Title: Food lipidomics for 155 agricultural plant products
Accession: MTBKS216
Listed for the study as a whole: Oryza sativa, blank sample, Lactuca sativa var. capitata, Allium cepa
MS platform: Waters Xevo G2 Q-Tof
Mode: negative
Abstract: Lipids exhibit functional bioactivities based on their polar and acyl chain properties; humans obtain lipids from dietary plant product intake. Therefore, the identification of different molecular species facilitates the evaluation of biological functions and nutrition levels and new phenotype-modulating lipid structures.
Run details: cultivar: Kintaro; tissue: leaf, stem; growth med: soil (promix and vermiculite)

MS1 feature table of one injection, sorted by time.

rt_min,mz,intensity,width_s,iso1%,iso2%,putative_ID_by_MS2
0.11,176.841,9.1e2,2,-,-,
0.12,219.849,1.1e3,2,-,-,
0.12,221.843,9.3e2,7,-,-,
0.16,219.845,1.1e3,6,-,-,
0.17,176.844,8.2e2,2,-,-,
0.18,178.840,1.7e3,4,-,-,
0.22,180.839,9.3e2,1,-,-,
0.22,176.841,8.1e2,2,-,-,
0.23,146.966,1.1e3,2,-,-,
0.24,771.183,1.9e3,9,33,-,
0.24,754.183,1.2e3,7,-,-,
0.24,158.977,8.4e2,10,-,-,
0.25,755.186,1.9e4,8,37,-,
0.25,739.191,1.2e4,6,45,12,
0.25,341.089,1.1e4,6,18,-,
0.25,563.216,6.9e3,5,-,-,
0.25,325.094,4.1e3,6,-,-,
0.25,431.099,3.9e3,7,26,-,
0.25,769.199,3.8e3,6,37,-,
0.25,593.155,3.4e3,6,19,-,
0.25,753.166,2.2e3,7,-,-,
0.25,377.091,2.1e3,8,-,-,
0.25,561.197,1.6e3,5,-,-,
0.29,173.009,3.3e4,7,-,-,
0.29,142.999,1.6e4,7,-,-,
0.29,112.988,6.6e3,7,-,-,
0.29,447.095,1.8e3,8,-,-,
0.29,111.009,1.3e3,8,-,-,
0.29,115.003,8.4e2,7,-,-,
0.34,765.373,1.3e4,9,51,-,
0.34,767.387,8.9e3,8,43,15,
0.36,178.842,1.8e3,15,-,-,
0.36,100.933,9.9e2,8,-,-,
0.37,782.365,4.6e3,5,41,-,
0.37,879.346,1.3e3,3,-,-,
0.38,784.376,2.9e3,4,38,9,
0.38,755.342,1.9e3,4,39,-,
0.39,606.337,1.2e3,2,-,-,
0.39,176.844,1.1e3,9,-,-,
0.42,621.309,9.2e2,3,-,-,
0.42,180.924,8.7e2,3,-,-,
0.42,134.866,8.0e2,2,-,-,
0.43,180.840,8.2e2,6,-,-,
0.43,603.319,7.0e3,10,37,-,
0.45,620.308,2.5e3,9,53,-,
0.45,109.041,7.9e2,7,-,-,
0.49,593.291,8.6e2,5,37,-,
0.56,219.846,1.1e3,9,-,-,
0.62,221.843,1.0e3,6,-,-,
0.67,219.850,1.0e3,2,-,-,
0.77,176.841,8.8e2,2,-,-,
0.84,180.841,8.0e2,2,-,-,
0.90,176.843,9.4e2,16,-,-,
0.90,197.809,8.9e2,5,-,-,
1.14,176.842,8.6e2,5,-,-,
1.14,197.807,8.3e2,7,-,-,
1.15,255.822,8.0e2,7,-,-,
1.17,221.842,9.1e2,19,-,-,
1.18,176.843,9.2e2,4,-,-,
1.23,178.841,1.6e3,48,-,-,
1.40,219.845,1.7e3,12,9,-,
1.48,195.811,8.8e2,3,-,-,
1.50,197.808,8.1e2,9,-,-,
1.53,559.310,9.6e2,4,-,-,
1.55,195.809,8.8e2,7,-,-,
1.57,325.184,1.2e3,5,-,-,
1.62,176.842,1.5e3,5,-,-,
1.66,221.843,1.1e3,11,-,-,
1.69,195.810,8.6e2,6,-,-,
1.72,197.805,8.5e2,2,-,-,
1.75,197.808,1.1e3,34,-,-,
1.80,339.200,8.7e2,4,-,-,
1.81,178.843,1.4e3,7,-,-,
1.84,485.283,1.5e4,4,31,6,
1.84,770.448,8.9e2,5,-,-,
1.87,759.412,8.4e2,5,-,-,
1.88,786.430,1.7e3,6,38,-,
1.88,769.436,1.5e3,7,-,-,
1.88,158.974,9.1e2,9,-,-,
1.88,723.430,1.3e3,4,-,-,
1.88,195.812,8.8e2,10,-,-,
1.89,767.424,1.8e3,7,-,-,
1.90,721.418,1.7e3,4,40,-,
1.90,178.841,1.1e3,3,-,-,
1.90,757.393,8.3e2,4,-,-,
1.91,785.430,1.2e3,5,-,-,
1.91,176.844,1.5e3,4,-,-,
1.91,802.425,1.4e3,4,39,-,
1.92,775.403,1.3e3,3,-,-,
1.92,768.424,9.3e2,4,-,-,
1.92,195.808,8.0e2,2,-,-,
1.93,739.431,1.3e3,5,-,-,
1.93,221.843,1.1e3,17,-,-,
1.93,540.333,8.8e2,5,-,-,
1.96,452.279,2.4e3,3,-,-,
1.98,219.846,1.2e3,15,-,-,
2.03,178.842,1.3e3,12,-,-,
2.03,219.849,1.1e3,3,-,-,
2.09,915.498,8.7e2,2,-,-,
2.11,655.202,8.7e2,4,-,-,
2.11,195.812,8.0e2,11,-,-,
2.16,195.813,1.1e3,3,-,-,
2.19,610.375,1.1e4,5,34,9,
2.19,493.299,1.8e3,4,21,-,
2.20,550.354,1.4e3,5,26,-,
2.20,673.250,8.5e2,4,59,-,
2.25,195.812,9.8e2,13,-,-,
2.27,197.809,1.1e3,13,-,-,
2.29,178.843,1.5e3,33,-,-,
2.29,271.229,1.2e3,4,22,-,
2.30,221.843,1.0e3,8,-,-,
2.30,176.844,9.4e2,9,-,-,
2.34,611.374,8.1e2,2,-,-,
2.35,743.415,8.8e2,4,51,36,
2.36,753.445,3.4e3,3,44,13,
2.36,771.434,7.9e2,3,43,-,
2.41,277.218,1.7e3,3,28,-,
2.42,765.443,1.3e3,3,-,-,
2.42,158.976,1.0e3,11,-,-,
2.43,782.452,1.7e3,2,-,-,
2.45,645.417,4.9e3,3,35,-,
2.46,635.389,8.5e2,3,-,-,
2.46,646.418,1.5e3,5,-,-,
2.46,221.840,8.5e2,3,-,-,
2.47,197.809,1.3e3,9,-,-,
2.47,180.840,7.9e2,6,-,-,
2.48,219.849,1.2e3,2,-,-,
2.49,636.420,2.1e3,3,44,-,
2.49,636.426,1.9e3,3,48,-,
2.50,219.844,9.8e2,2,-,-,
2.51,691.441,7.9e2,5,-,-,
2.52,158.975,1.4e3,4,-,-,
2.52,746.465,2.0e3,2,33,-,
2.53,109.041,8.4e2,10,-,-,
2.55,652.420,2.3e3,3,-,-,
2.56,653.422,1.1e3,3,-,-,
2.56,645.413,1.8e3,2,-,-,
2.57,635.390,1.1e3,2,-,-,
2.58,634.407,1.1e3,5,-,-,
2.62,176.843,8.3e2,7,-,-,
2.62,197.810,1.3e3,4,-,-,
2.62,197.806,1.3e3,5,-,-,
2.63,868.516,8.8e2,5,37,25,
2.64,916.555,1.2e3,2,31,15,
2.64,851.523,9.4e2,5,63,33,
2.64,851.512,1.2e3,2,51,-,
2.65,257.823,9.8e2,1,-,-,
2.65,784.478,1.2e3,4,-,-,
2.65,197.806,9.6e2,2,-,-,
2.68,219.847,7.8e2,8,-,-,
2.73,967.567,2.4e3,4,-,-,
2.73,1003.541,8.6e2,4,55,69,
2.74,1013.573,1.7e3,4,70,43,
2.74,1030.557,1.0e3,3,-,-,
2.74,968.567,1.5e3,4,-,-,
2.74,176.843,8.7e2,8,-,-,
2.75,997.577,1.6e3,4,73,-,
2.76,951.575,8.2e2,5,-,-,
2.76,848.531,8.0e2,1,-,-,
2.80,760.478,4.7e3,3,40,11,
2.82,195.811,1.1e3,25,-,-,
2.82,831.498,1.1e3,3,60,-,
2.87,219.846,7.9e2,9,-,-,
2.87,669.455,7.9e2,6,-,-,
2.89,176.843,1.1e3,6,-,-,
2.89,928.595,8.9e2,5,-,-,
2.90,840.543,3.4e3,4,49,23,
2.90,100.934,1.6e3,25,-,-,
2.90,944.587,1.3e3,4,85,-,
2.90,669.450,8.7e2,20,-,-,
2.91,255.233,3.3e3,3,15,-,
2.91,856.536,6.3e3,3,52,15,
2.91,195.811,1.0e3,4,-,-,
2.92,158.976,1.4e3,19,11,-,
2.96,805.509,3.7e3,5,59,14,
2.96,965.501,1.1e3,4,-,-,
2.96,805.514,4.1e3,6,52,13,
2.96,841.491,3.6e3,4,48,46,
2.96,868.509,3.3e3,4,37,18,
2.96,966.493,9.6e2,4,-,-,
2.97,851.518,6.6e3,4,73,31,
2.97,903.484,1.2e3,4,38,-,
2.98,852.514,4.5e3,5,45,11,
2.98,789.518,2.3e3,3,39,-,
2.99,835.523,6.4e3,5,62,-,
2.99,825.492,2.3e3,4,45,43,
2.99,787.502,2.0e3,4,48,-,
3.00,833.503,8.2e2,5,-,-,
3.00,617.407,6.9e3,4,40,11,
3.00,607.379,1.3e3,4,-,-,
3.04,158.974,1.2e3,4,-,-,
3.05,835.532,8.6e2,3,-,-,
3.07,946.601,1.3e3,5,-,-,
3.09,823.472,1.2e3,3,48,-,
3.09,842.557,2.6e3,4,48,31,
3.09,858.552,5.2e3,4,46,-,
3.13,811.477,8.5e2,3,63,38,
3.14,838.528,8.6e2,4,-,-,
3.15,619.424,1.9e4,4,43,12,
3.15,609.393,4.4e3,4,43,35,
3.15,835.528,2.0e3,4,-,-,
3.15,636.413,1.1e3,3,29,-,
3.16,734.478,6.1e3,3,47,12,C41H70NO8P [M-H]-
3.19,822.533,2.0e3,4,56,27,
3.21,936.449,9.9e2,4,-,-,
3.22,837.486,1.3e5,3,53,20,
3.22,935.457,1.5e3,4,-,-,
3.25,834.555,8.2e3,4,53,18,
3.25,607.423,3.6e3,4,-,-,
3.25,787.471,3.0e3,4,48,24,
3.25,853.491,5.8e3,4,41,16,
3.25,818.558,3.8e3,7,46,14,
3.26,953.554,6.5e3,4,54,17,
3.28,619.423,8.7e3,4,41,-,
3.28,763.456,2.3e3,4,52,-,
3.32,813.485,7.0e3,4,45,-,
3.33,736.494,7.2e3,4,51,15,C41H72NO8P [M-H]-
3.34,765.474,4.1e3,6,41,12,
3.36,283.265,5.0e3,5,16,-,
3.37,621.439,2.5e4,4,41,10,
3.37,611.409,4.2e3,4,50,46,
3.37,1143.636,3.3e3,4,53,20,
3.37,824.543,2.1e3,5,63,-,
3.37,178.843,2.1e3,14,-,-,
3.39,967.563,6.4e3,4,53,-,
3.39,801.484,4.0e3,4,48,17,
3.41,839.499,3.1e4,4,50,22,
3.41,817.484,9.7e2,4,-,-,
3.42,855.506,7.0e3,4,54,-,PI 36:5; C45H77O13P [M-H]-
3.45,158.979,8.3e2,8,-,-,
3.46,955.566,4.6e3,4,53,25,
3.46,813.485,3.8e3,4,49,-,
3.46,789.487,1.4e3,4,40,-,
3.46,827.499,1.3e3,2,58,-,
3.46,100.934,1.2e3,14,-,-,
3.46,635.461,9.1e2,6,-,-,
3.46,817.532,2.4e3,2,-,-,
3.46,945.538,1.2e3,2,67,61,
3.46,972.554,9.9e2,4,73,-,
3.46,712.488,8.1e2,3,-,-,
3.47,730.514,1.5e3,2,-,-,
3.47,997.556,9.1e2,4,-,-,
3.47,865.516,6.1e3,2,59,20,
3.47,888.602,1.2e3,2,-,-,
3.48,738.510,6.0e3,3,46,11,C41H74NO8P [M-H]-
3.48,800.546,4.9e3,5,46,-,
3.50,705.453,4.8e3,4,50,-,
3.51,815.500,2.6e5,5,51,19,
3.51,791.497,6.0e3,9,58,-,
3.54,981.581,3.6e5,7,58,21,
3.54,831.505,2.4e4,7,51,12,PI 34:3; C43H77O13P [M-H]-
3.54,935.576,1.7e4,7,64,-,
3.54,995.596,1.1e4,7,60,18,
3.54,998.572,5.5e3,7,39,-,
3.54,1095.560,2.4e3,7,69,-,
3.57,741.473,5.5e4,7,45,-,
3.57,1486.960,3.0e3,10,-,-,
3.57,841.403,2.6e3,7,-,-,
3.60,822.532,5.6e4,7,48,14,PC 36:6; C44H76NO8P [M+HCOO]-
3.60,857.518,2.8e3,5,-,-,
3.63,734.479,2.7e4,5,41,-,PE 36:6; C41H70NO8P [M-H]-
3.63,957.583,1.1e4,5,56,-,
3.63,762.516,1.2e3,8,-,-,
3.63,1513.006,9.3e2,7,38,-,
3.66,744.492,1.8e4,10,-,-,
3.66,805.512,7.8e3,6,47,-,
3.66,717.475,1.7e3,6,-,-,
3.68,817.515,2.5e4,6,52,-,
3.68,707.466,9.1e3,10,40,-,C40H68O8P-
3.68,820.516,1.4e3,8,-,-,
3.68,684.464,1.2e3,6,-,-,
3.68,769.503,7.9e2,5,-,-,
3.71,983.596,1.6e4,5,-,-,
3.71,843.419,1.7e3,13,50,-,
3.71,799.538,1.0e3,13,-,-,
3.74,721.483,1.6e3,8,-,-,
3.74,681.453,1.5e3,7,-,-,
3.76,872.528,2.4e3,5,-,-,
3.76,176.846,8.1e2,17,-,-,
3.80,819.526,1.1e6,7,48,-,
3.80,758.543,8.3e4,7,49,-,C41H76NO11-
3.80,822.534,4.0e4,7,-,-,PC 36:6; C44H76NO8P [M+HCOO]-
3.80,824.545,2.2e4,9,45,-,PC 36:5; C44H78NO8P [M+HCOO]-
3.80,1595.054,2.2e4,11,-,-,
3.80,773.522,1.3e4,7,47,27,
3.80,713.541,1.1e4,7,33,-,
3.80,836.520,1.0e4,7,-,-,
3.80,835.547,3.5e3,11,-,-,
3.80,1599.072,3.4e3,6,-,-,
3.80,810.506,2.0e3,9,-,-,
3.80,158.974,1.3e3,7,-,-,
3.83,793.515,3.8e4,9,47,-,SQDG 32:0; C41H78O12S [M-H]-
3.83,736.493,1.6e4,6,47,11,PE 36:5; C41H72NO8P [M-H]-
3.83,843.532,1.5e4,8,-,-,
3.83,1520.021,3.6e3,6,-,-,
3.83,859.539,2.5e3,11,60,-,
3.83,846.537,1.0e3,11,39,-,
3.86,959.596,8.9e4,6,-,-,
3.86,961.599,1.7e4,6,-,-,
3.86,683.467,1.1e4,8,38,-,
3.86,1494.017,4.7e3,11,-,-,
3.90,719.487,4.7e4,8,44,-,C38H73O10P [M-H]-
3.90,795.525,2.6e4,8,-,-,
3.90,914.592,3.8e3,6,-,-,
3.90,1465.997,2.7e3,8,-,-,
3.90,709.481,2.6e3,13,61,-,
3.90,697.480,1.5e3,8,37,-,
3.90,813.524,8.0e2,12,-,-,
3.93,745.503,4.9e4,6,47,-,PG 34:2; C40H75O10P [M-H]-
3.93,985.607,7.8e3,14,-,-,
3.93,1497.033,9.9e2,14,-,-,
3.93,845.432,8.5e2,15,-,-,
3.96,800.545,8.1e4,8,53,15,PC 34:3; C42H78NO8P [M+HCOO]-
3.96,721.502,4.5e4,8,40,-,PG 32:0; C38H75O10P [M-H]-
3.96,1468.027,3.7e3,8,-,-,
3.96,1501.046,1.5e3,14,-,-,
3.96,741.527,1.0e3,10,-,-,
3.96,815.566,8.1e2,12,-,-,
3.99,712.494,1.0e5,6,45,10,PE 34:3; C39H72NO8P [M-H]-
3.99,821.544,3.7e4,6,47,15,
3.99,1499.043,2.7e3,14,-,-,
3.99,1434.996,1.3e3,6,-,-,
3.99,845.540,1.0e3,10,-,-,
4.03,747.520,3.3e4,6,44,-,PG 34:1; C40H77O10P [M-H]-
4.03,826.562,2.3e4,10,48,-,
4.03,1524.061,1.8e3,12,-,-,
4.03,1462.021,1.1e3,10,-,-,
4.03,734.505,9.3e2,10,-,-,
4.06,685.483,7.1e3,8,43,-,C38H71O8P [M-H]-
4.06,739.512,5.2e3,8,-,-,
4.06,862.552,9.8e2,8,-,-,
4.06,809.543,8.4e2,8,26,-,
4.09,659.469,1.6e3,5,-,-,
4.09,711.492,1.3e3,10,-,-,
4.09,776.548,1.2e3,8,69,-,
4.12,847.560,6.9e3,6,47,-,
4.12,828.573,6.1e3,10,-,-,
4.14,735.521,1.5e3,10,-,-,
4.14,871.565,1.4e3,6,49,-,
4.14,853.572,8.4e2,11,-,-,
4.16,814.538,5.0e3,5,43,-,
4.16,837.552,1.0e3,9,-,-,
4.17,802.562,5.2e4,8,46,13,
4.17,797.544,4.3e4,5,49,12,
4.17,816.566,1.9e3,6,-,-,
4.17,836.560,1.8e3,6,-,-,
4.17,742.538,1.6e3,16,-,-,
4.17,835.563,1.6e3,5,-,-,
4.17,1556.107,1.5e3,5,-,-,
4.17,1560.120,1.3e3,5,-,-,
4.17,751.546,9.2e2,3,-,-,
4.17,726.502,8.3e2,10,-,-,
4.17,792.533,7.9e2,15,-,-,
4.20,1468.045,2.5e3,5,-,-,
4.20,1472.072,2.1e3,8,88,44,
4.20,1502.068,1.3e3,8,-,-,
4.22,714.509,6.7e4,6,46,12,PE 34:2; C39H74NO8P [M-H]-
4.22,747.519,3.3e4,6,44,-,PG 34:1; C40H77O10P [M-H]-
4.22,1464.036,1.5e3,6,31,-,
4.25,823.559,1.7e4,6,-,-,
4.25,987.629,3.9e3,4,56,-,
4.25,840.554,2.5e3,7,61,-,
4.25,825.563,2.4e3,8,-,-,
4.25,1493.075,1.6e3,6,-,-,
4.27,813.534,2.1e3,8,-,-,
4.27,842.581,1.5e3,8,-,-,
4.27,687.500,1.1e3,7,-,-,
4.27,949.503,9.4e2,10,-,-,
4.30,849.465,1.6e3,5,-,-,
4.30,773.540,1.0e3,6,32,-,
4.30,176.844,1.0e3,12,-,-,
4.32,749.534,2.9e4,7,35,12,PG 34:0; C40H79O10P [M-H]-
4.32,178.843,2.2e3,21,-,-,
4.36,849.570,1.4e3,7,-,-,
4.38,828.576,1.8e4,10,49,14,
4.38,740.523,1.0e4,5,56,12,PE 36:3; C41H76NO8P [M-H]-
4.39,480.442,1.2e3,4,-,-,
4.39,778.559,1.2e3,7,67,-,
4.39,713.507,1.0e3,12,-,-,
4.39,768.557,8.3e2,4,46,-,
4.39,845.558,7.9e2,6,-,-,
4.41,799.558,6.0e3,5,-,-,
4.41,816.557,3.0e3,5,41,-,
4.41,801.556,1.3e3,9,-,-,
4.41,766.540,9.8e2,6,-,-,
4.43,411.385,6.2e3,4,23,-,C26H51O3-
4.43,854.588,1.3e3,7,79,39,
4.46,804.574,5.1e3,14,48,-,
4.46,716.525,2.3e3,7,36,-,
4.46,1317.892,1.9e3,6,98,-,
4.46,971.507,1.1e3,9,-,-,
4.48,931.482,2.2e3,5,-,-,
4.48,1001.535,1.4e3,8,-,-,
4.48,1005.484,8.4e2,6,-,-,
4.50,951.510,4.0e5,6,75,43,
4.50,965.526,1.1e4,6,73,44,
4.50,195.812,1.1e3,7,-,-,
4.50,1095.383,1.0e3,5,-,-,
4.50,1093.389,8.5e2,5,-,-,
4.52,941.483,2.2e3,8,68,84,
